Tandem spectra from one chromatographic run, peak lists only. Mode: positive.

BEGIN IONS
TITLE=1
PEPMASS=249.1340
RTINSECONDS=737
79.0527 50
83.0486 999
84.0518 64
85.0644 124
91.0534 32
93.0703 69
95.0127 415
99.0433 97
105.0685 45
119.0852 63
121.1010 132
123.0433 22
147.0831 53
165.0889 47
167.0692 26
END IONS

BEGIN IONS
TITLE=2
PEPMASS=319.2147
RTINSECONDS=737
81.0713 117
95.0869 54
105.0700 999
106.0768 107
119.0852 116
121.1002 87
131.0847 841
132.0900 95
133.1048 100
145.0972 83
147.0779 59
147.1142 64
159.1176 101
161.1332 118
173.1328 64
185.1333 76
187.1728 57
301.2188 58
END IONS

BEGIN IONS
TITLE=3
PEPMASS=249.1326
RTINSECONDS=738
67.0525 25
71.0460 25
83.0491 999
84.0513 57
85.0646 182
91.0531 54
93.0711 88
95.0126 618
96.0143 26
99.0441 118
105.0697 61
119.0847 76
121.0645 22
121.1011 147
123.0803 27
147.0808 56
165.0930 63
167.0704 33
END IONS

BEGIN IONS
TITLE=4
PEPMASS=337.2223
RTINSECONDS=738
109.1007 261
119.0844 348
121.1015 299
131.0853 400
159.1185 339
173.1314 632
179.1432 444
185.1334 264
203.1458 274
215.1797 761
225.1602 256
233.1892 999
261.1857 389
273.2197 298
283.2063 344
291.2293 453
301.2163 682
319.2231 558
END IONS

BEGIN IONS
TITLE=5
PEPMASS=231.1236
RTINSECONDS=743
69.0699 68
79.0563 162
81.0712 82
91.0527 76
93.0698 116
94.0736 62
95.0129 999
105.0685 107
106.0727 54
109.0669 92
121.1014 329
END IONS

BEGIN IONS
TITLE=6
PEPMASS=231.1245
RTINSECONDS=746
55.9339 56
79.0554 170
81.0697 69
91.0512 181
93.0713 244
94.0729 99
95.0115 999
95.0517 54
105.0682 157
109.0650 135
119.0807 62
121.1010 267
123.0370 52
143.0781 92
161.0624 52
169.0563 54
213.1354 60
END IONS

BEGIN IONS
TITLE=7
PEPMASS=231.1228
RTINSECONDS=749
77.0376 70
79.0557 52
81.0683 126
91.0552 180
93.0663 299
95.0136 999
105.0684 164
121.1007 415
122.1003 69
128.0585 60
132.0951 53
146.1099 74
149.0627 67
END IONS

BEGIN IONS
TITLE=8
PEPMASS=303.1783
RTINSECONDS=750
69.0667 98
81.0675 253
83.0829 67
93.0851 120
95.0866 212
105.0669 411
107.0847 184
109.1005 154
119.0840 147
129.0978 70
133.0659 999
134.0682 92
135.1125 91
145.0964 79
147.1146 132
153.1249 206
159.1196 143
257.2000 80
END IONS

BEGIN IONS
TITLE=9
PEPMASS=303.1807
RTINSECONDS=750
67.0516 41
79.0520 80
81.0700 120
91.0565 49
93.0698 87
95.0911 96
105.0718 180
107.0844 59
109.1051 80
115.0557 87
119.0873 58
133.0648 999
134.0677 84
135.1170 62
153.1297 53
159.1141 48
161.1302 84
286.1651 44
END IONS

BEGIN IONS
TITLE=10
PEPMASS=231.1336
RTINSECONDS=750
77.0350 79
79.0522 149
81.0696 56
85.0625 60
91.0557 65
93.0687 306
95.0128 999
96.0446 63
105.0665 137
109.0631 60
119.0905 55
121.1021 354
129.0741 68
145.1046 56
147.0880 62
END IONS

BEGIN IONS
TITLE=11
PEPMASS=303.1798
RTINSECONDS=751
79.0542 89
81.0704 114
83.0851 69
95.0860 152
105.0712 254
107.0866 50
109.0985 59
115.0514 65
121.1005 58
123.1185 90
133.0649 999
134.0686 105
135.1171 59
145.0994 50
153.1266 107
159.1147 111
183.1062 49
185.1364 60
END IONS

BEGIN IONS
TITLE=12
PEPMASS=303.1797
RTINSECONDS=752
69.0680 80
79.0534 57
81.0706 126
93.0730 83
95.0832 155
97.0641 75
105.0687 221
106.0698 46
107.0852 67
109.0985 74
115.0515 58
119.0850 82
133.0648 999
134.0686 99
135.1157 80
147.1170 42
153.1270 80
159.1226 53
END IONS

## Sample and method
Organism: Eremophila rotundifolia
Acquired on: micrOTOF-Q II
Preparation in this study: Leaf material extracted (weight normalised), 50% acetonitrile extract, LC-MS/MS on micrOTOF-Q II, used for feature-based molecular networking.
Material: leaf extract
Phylogenetic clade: h11
Setting: eremean
Title: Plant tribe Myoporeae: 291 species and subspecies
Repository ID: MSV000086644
